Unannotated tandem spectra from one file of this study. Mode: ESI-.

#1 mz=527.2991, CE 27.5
>25%: 61.9883, 168.1087, 190.8671, 255.2337, 527.3009.

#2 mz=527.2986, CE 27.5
>25%: 59.0137, 84.9020, 297.2222, 411.4469, 527.2995.

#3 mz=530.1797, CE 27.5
>25%: 59.0138, 61.9883, 530.1788. <25%: 69.0731, 73.0297, 89.0249, 101.0246, 133.0291, 161.0242, 201.0921, 342.6660, 423.1660, 494.2040.

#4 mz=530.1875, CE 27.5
>25%: 61.9883. <25%: 191.1076, 253.0505.

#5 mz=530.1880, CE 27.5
>25%: 61.9883.

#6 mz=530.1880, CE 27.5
>25%: 61.9883.

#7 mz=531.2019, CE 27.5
>25%: 96.9601. <25%: 78.9590, 79.9574, 152.9958, 194.9002, 433.2352.

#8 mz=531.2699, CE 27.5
>25%: 281.2484, 449.2670. <25%: 78.9589, 110.9850, 185.0217, 282.2524.

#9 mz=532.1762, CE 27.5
>25%: 147.0453, 164.0716, 532.1763. <25%: 72.0091, 91.0556, 108.9720, 127.9663, 154.9776, 159.0298, 191.0562, 200.9830, 293.0457, 440.1124.

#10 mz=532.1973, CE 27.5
>25%: 61.9883. <25%: 469.2017.

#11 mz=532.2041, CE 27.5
>25%: 61.9883. <25%: 269.1157, 284.1371.

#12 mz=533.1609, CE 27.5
>25%: 78.9590, 196.8947. <25%: 96.9601, 98.9558, 178.8842, 179.8923, 180.9000, 533.1612.

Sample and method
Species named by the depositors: Stemona japonica
Acquired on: Q Exactive
Dataset: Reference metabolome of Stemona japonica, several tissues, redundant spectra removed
